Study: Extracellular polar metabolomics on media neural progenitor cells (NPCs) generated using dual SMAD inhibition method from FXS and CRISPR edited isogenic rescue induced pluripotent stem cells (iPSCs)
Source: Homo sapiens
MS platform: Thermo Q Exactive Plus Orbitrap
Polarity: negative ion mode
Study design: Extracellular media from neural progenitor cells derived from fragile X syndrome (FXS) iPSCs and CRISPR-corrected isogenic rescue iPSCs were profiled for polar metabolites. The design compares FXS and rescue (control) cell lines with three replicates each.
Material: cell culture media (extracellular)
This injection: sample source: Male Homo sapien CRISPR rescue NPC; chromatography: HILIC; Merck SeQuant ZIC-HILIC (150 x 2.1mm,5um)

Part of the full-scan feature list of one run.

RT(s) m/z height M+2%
635 310.902 9.3e5 -
641 154.946 6.1e6 -
642 292.892 1.3e6 -
644 96.976 7.7e5 -
645 96.959 3.3e6 -
647 406.903 4.0e6 13
647 135.944 1.9e6 -
647 484.880 1.2e6 18
647 88.987 9.4e5 -
647 325.184 7.6e5 4
647 311.169 8.3e5 7
648 75.007 1.1e6 -
649 79.956 9.3e5 -
652 138.970 1.3e7 4
652 194.927 1.1e7 -
652 76.969 5.0e6 -
654 96.959 8.4e7 -
654 174.936 1.4e7 -
654 98.955 4.1e6 -
654 79.956 1.0e6 -
654 196.923 9.6e5 -
654 216.909 8.5e5 -
654 176.933 8.5e5 -
654 175.936 8.4e5 -
655 94.979 2.5e7 -
657 107.035 3.9e6 -
657 133.013 2.0e6 -
658 252.915 5.3e6 -
658 270.925 9.1e5 -
660 325.184 7.6e5 2
661 135.944 2.2e6 -
661 137.939 8.7e5 -
661 311.169 8.2e5 5
661 406.903 5.0e6 13
661 484.880 1.8e6 18
662 154.946 5.1e6 -
662 145.051 1.6e6 -
662 83.024 1.3e6 -
662 121.040 8.4e5 -
662 122.035 7.7e5 -
662 148.051 7.6e5 -
664 91.029 8.1e5 -
667 94.979 2.6e7 -
667 76.969 6.1e6 -
667 101.023 9.4e5 -
667 96.976 9.4e5 -
670 173.957 1.6e6 -
675 76.969 5.5e6 -
678 292.892 1.3e6 -
678 117.018 9.1e5 -
684 310.902 9.7e5 -
685 94.979 2.3e7 -
685 154.946 6.2e6 -
685 76.969 5.4e6 -
691 154.946 5.8e6 -
693 91.029 7.9e5 -
694 94.979 2.1e7 -
698 94.979 2.2e7 -
703 154.946 6.0e6 -
710 76.969 5.2e6 -
713 94.979 2.1e7 -
720 94.979 2.1e7 -
720 76.969 5.2e6 -
723 154.946 5.7e6 -
732 154.946 5.7e6 -
733 94.979 2.1e7 -
733 76.969 5.2e6 -
735 170.942 4.2e6 9
739 154.946 6.1e6 -
739 161.045 5.9e6 -
746 94.979 2.2e7 -
749 76.969 5.5e6 -
751 319.064 2.0e6 2
752 145.097 1.7e7 -
752 165.018 1.4e6 -
753 209.009 2.5e6 -
761 154.946 6.7e6 -
761 76.969 5.3e6 -
766 232.924 3.4e6 -
769 172.957 1.8e7 -
769 154.946 6.7e6 -
769 173.957 1.9e6 -
769 174.954 1.2e6 -
772 94.979 2.1e7 -
776 76.969 5.2e6 -
778 134.046 1.1e7 -
778 161.045 5.9e6 -
778 125.023 2.4e6 -
778 192.087 1.2e6 -
778 94.992 7.8e5 -
781 131.081 5.7e6 -
782 173.103 2.0e7 -
784 76.969 4.7e6 -
784 94.992 7.6e5 -
785 369.198 8.6e5 -
789 106.040 5.8e6 -
789 145.051 1.3e6 -
794 94.979 2.0e7 -
794 76.969 4.9e6 -
795 154.946 6.5e6 -
802 94.979 2.0e7 -
807 76.969 4.8e6 -
807 292.892 1.1e6 -
808 94.992 9.0e5 -
812 76.969 4.6e6 -
817 76.969 4.6e6 -
817 94.992 1.0e6 -
820 94.979 1.9e7 -
820 310.902 8.0e5 -
823 94.992 1.0e6 -
827 94.979 1.9e7 -
827 154.946 5.2e6 -
827 76.969 4.6e6 -
830 94.992 1.1e6 -
831 154.946 4.9e6 -
836 94.979 1.8e7 -
836 161.045 5.5e6 -
836 76.969 4.0e6 -
840 76.969 4.6e6 -
844 94.979 1.8e7 -
853 94.979 1.9e7 -
853 134.046 1.0e7 -
859 94.992 1.3e6 -
860 76.969 4.4e6 -
862 94.979 1.9e7 -
869 94.979 1.9e7 -
873 161.045 5.8e6 -
876 94.992 1.5e6 -
879 94.979 1.9e7 -
879 134.046 1.1e7 -
879 161.045 5.9e6 -
879 91.029 9.1e5 -
889 154.946 3.1e6 -
895 94.979 1.8e7 -
895 134.046 1.0e7 -
902 94.979 1.8e7 -
902 161.045 5.7e6 -
904 154.946 2.7e6 -
909 94.992 2.2e6 -
914 94.979 1.7e7 -
918 134.046 1.1e7 -
918 161.045 5.7e6 -
918 76.969 3.9e6 -
920 125.023 2.4e6 -
920 113.023 1.2e6 -
925 94.979 1.6e7 -
927 94.992 2.5e6 -
928 161.045 6.0e6 -
928 135.944 9.1e5 -
931 94.992 2.5e6 -
938 94.979 1.7e7 -
940 562.858 8.1e5 -
943 485.880 9.7e5 -
948 484.880 3.8e6 -
948 94.992 2.9e6 -
956 94.979 1.6e7 -
964 94.979 1.5e7 -
964 161.045 6.1e6 -
964 125.023 2.4e6 -
969 94.992 3.3e6 -
973 94.979 1.5e7 -
977 161.045 6.4e6 -
